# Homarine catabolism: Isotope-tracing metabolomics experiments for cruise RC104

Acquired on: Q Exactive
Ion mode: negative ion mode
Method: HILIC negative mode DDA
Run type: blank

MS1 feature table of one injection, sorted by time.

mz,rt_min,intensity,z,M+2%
108.0553,13.46,2.4e4,-,-
116.0241,13.46,2.3e4,-,-
110.0427,13.46,2.2e4,-,-
187.0616,13.46,2.2e4,-,-
172.0618,13.46,2.1e4,-,-
117.0193,13.46,1.3e4,-,-
158.0461,13.46,1.3e4,-,-
161.0822,13.46,1.3e4,-,-
110.0234,13.46,1.1e4,-,-
192.9754,13.46,1.1e4,-,-
156.9420,13.48,7.9e4,-,-
130.0398,13.48,5.8e4,-,-
212.8740,13.48,5.0e4,-,-
211.2789,13.48,4.7e4,-,-
121.0394,13.48,2.9e4,-,-
184.0064,13.48,1.7e4,-,-
140.0453,13.48,1.5e4,-,-
119.0602,13.48,1.5e4,-,-
138.9131,13.48,1.5e4,-,-
94.9124,13.48,1.5e4,-,-
348.3817,13.48,1.3e4,-,-
222.9140,13.48,1.2e4,-,-
248.9728,13.48,1.1e4,-,-
190.0724,13.48,1.1e4,-,-
93.0163,13.50,1.9e4,-,-
127.0500,13.50,1.3e4,-,-
348.8804,13.50,1.2e4,-,-
265.9093,13.50,1.2e4,-,-
61.0171,13.52,6.1e4,-,-
222.9292,13.52,4.2e4,-,-
232.9642,13.52,1.5e4,-,-
145.0507,13.54,5.2e4,-,-
96.9760,13.54,4.3e4,-,-
220.9158,13.54,2.1e4,-,-
270.0653,13.54,2.1e4,-,-
187.9298,13.54,1.8e4,-,-
264.4119,13.54,1.6e4,-,-
100.9447,13.54,1.6e4,-,-
194.9691,13.54,1.3e4,-,-
242.4230,13.54,1.2e4,-,-
216.0761,13.54,1.0e4,-,-
188.9534,13.56,3.8e4,-,-
261.9127,13.56,1.8e4,-,-
304.8859,13.56,1.6e4,-,-
267.9021,13.56,1.3e4,-,-
87.0186,13.56,1.1e4,-,-
298.9030,13.58,1.6e4,-,-
163.0237,13.58,1.1e4,-,-
160.9484,13.58,1.0e4,-,-
61.1149,13.60,7.1e4,-,-
198.9553,13.60,4.0e4,-,-
92.9660,13.60,1.7e4,-,-
118.0033,13.60,1.7e4,-,-
96.0553,13.63,2.3e4,-,-
160.0505,13.63,2.0e4,-,-
296.8971,13.63,1.6e4,-,-
239.1394,13.63,1.1e4,-,-
251.4222,13.63,1.1e4,-,-
145.0508,13.65,7.8e4,-,-
208.9490,13.65,4.2e4,-,-
174.9734,13.65,3.4e4,-,-
97.0393,13.65,3.4e4,-,-
90.0083,13.65,2.7e4,-,-
93.0080,13.65,2.7e4,-,-
144.0555,13.65,2.1e4,-,-
135.0551,13.65,2.1e4,-,-
116.0241,13.65,2.0e4,-,-
200.9529,13.65,1.7e4,-,-
150.0297,13.65,1.2e4,-,-
274.9443,13.67,2.0e4,-,-
322.9179,13.67,1.6e4,-,-
229.9148,13.67,1.5e4,-,-
152.0453,13.67,1.5e4,-,-
203.9281,13.69,1.4e4,-,-
338.8953,13.69,1.1e4,-,-
212.3616,13.69,1.1e4,-,-
61.1149,13.71,6.8e4,-,-
150.9583,13.71,5.3e4,-,-
61.0166,13.73,6.9e4,-,-
212.0173,13.73,3.5e4,-,-
101.0230,13.73,1.5e4,-,-
297.3976,13.73,1.4e4,-,-
314.8805,13.75,1.6e4,-,-
232.9236,13.75,1.5e4,-,-
212.1323,13.77,3.0e4,-,-
238.9480,13.77,2.7e4,-,-
326.8746,13.77,1.3e4,-,-
211.2792,13.80,3.7e4,-,-
180.9571,13.80,3.3e4,-,-
356.8935,13.80,2.5e4,-,-
255.9224,13.80,1.5e4,-,-
250.9217,13.80,1.5e4,-,-
95.9747,13.82,2.1e4,-,-
164.0818,13.82,1.2e4,-,-
241.9226,13.84,2.1e4,-,-
146.0712,13.84,2.0e4,-,-
265.9092,13.84,1.7e4,-,-
212.0255,13.84,1.6e4,-,-
166.0611,13.84,1.4e4,-,-
142.9619,13.86,2.5e4,-,-
173.9766,13.86,2.3e4,-,-
262.9012,13.86,1.5e4,-,-
115.0499,13.86,1.1e4,-,-
116.9582,13.88,1.7e4,-,-
220.9438,13.90,1.9e4,-,-
199.1694,13.90,1.8e4,-,-
76.9967,13.90,1.5e4,-,-
340.9158,13.90,1.4e4,-,-
158.0460,13.90,1.2e4,-,-
138.0661,13.92,2.6e4,-,-
66.0084,13.92,2.4e4,-,-
119.0601,13.92,1.6e4,-,-
304.8861,13.92,1.5e4,-,-
242.9213,13.92,1.3e4,-,-
221.1538,13.92,1.3e4,-,-
211.2781,13.94,3.7e4,-,-
280.9051,13.94,2.0e4,-,-
212.9272,13.94,1.3e4,-,-
157.0106,13.94,1.2e4,-,-
89.0131,13.94,1.2e4,-,-
355.8700,13.94,1.1e4,-,-
254.9124,13.96,2.1e4,-,-
274.9215,13.96,1.5e4,-,-
275.8908,13.96,1.5e4,-,-
190.0724,13.96,1.5e4,-,-
109.0758,13.98,2.1e4,-,-
187.0616,13.98,1.9e4,-,-
187.9298,13.98,1.2e4,-,-
358.8910,13.98,1.1e4,-,-
157.0001,13.98,1.0e4,-,-
68.0128,14.01,5.6e4,-,-
110.0346,14.01,4.0e4,-,-
212.1231,14.01,1.7e4,-,-
297.8962,14.01,1.6e4,-,-
152.0454,14.01,1.3e4,-,-
253.9239,14.01,1.3e4,-,-
318.8859,14.01,1.2e4,-,-
112.0390,14.01,1.1e4,-,-
428.8476,14.01,1.1e4,-,-
261.9127,14.03,2.0e4,-,-
220.9439,14.03,1.5e4,-,-
114.9849,14.03,1.4e4,-,-
200.9529,14.03,1.1e4,-,-
214.9329,14.05,3.4e4,-,-
125.8989,14.05,1.7e4,-,-
212.0265,14.05,1.6e4,-,-
248.9727,14.05,1.2e4,-,-
133.9435,14.05,1.1e4,-,-
100.0390,14.07,1.9e4,-,-
256.8901,14.07,1.8e4,-,-
272.9239,14.09,4.4e4,-,-
230.9667,14.09,2.5e4,-,-
242.4230,14.09,1.3e4,-,-
131.0351,14.11,6.9e4,-,-
118.0397,14.11,6.7e4,-,-
111.0550,14.11,4.3e4,-,-
159.0665,14.11,4.0e4,-,-
94.9916,14.11,3.7e4,-,-
93.0080,14.11,2.5e4,-,-
316.9010,14.11,2.4e4,-,-
173.0459,14.11,2.3e4,-,-
250.9218,14.11,2.1e4,-,-
288.9576,14.11,1.9e4,-,-
174.0663,14.11,1.8e4,-,-
110.0427,14.11,1.8e4,-,-
248.9648,14.11,1.8e4,-,-
139.0501,14.11,1.7e4,-,-
326.8746,14.11,1.5e4,-,-
161.0458,14.11,1.4e4,-,-
203.9282,14.11,1.2e4,-,-
184.0619,14.11,1.2e4,-,-
156.0556,14.11,1.1e4,-,-
191.0566,14.11,1.1e4,-,-
164.9383,14.13,3.0e4,-,-
284.2673,14.13,2.0e4,-,-
116.0190,14.13,1.9e4,-,-
106.9423,14.13,1.5e4,-,-
314.8808,14.13,1.4e4,-,-
160.9531,14.13,1.4e4,-,-
199.9375,14.13,1.3e4,-,-
102.0547,14.15,4.3e4,-,-
271.9003,14.15,2.2e4,-,-
113.0343,14.15,1.8e4,-,-
171.1380,14.15,1.3e4,-,-
108.0190,14.17,3.4e4,-,-
66.0084,14.17,2.2e4,-,-
202.0726,14.17,1.8e4,-,-
61.0065,14.17,1.3e4,-,-
222.9141,14.20,1.6e4,-,-
244.9249,14.20,1.2e4,-,-
211.2788,14.21,5.5e4,-,-
150.0661,14.21,4.0e4,-,-
177.0772,14.21,2.3e4,-,-
116.0241,14.21,1.8e4,-,-
146.0348,14.21,1.7e4,-,-
135.0300,14.21,1.4e4,-,-
127.0500,14.21,1.3e4,-,-
154.0862,14.21,1.3e4,-,-
148.0505,14.24,6.6e4,-,-
130.0398,14.24,5.3e4,-,-
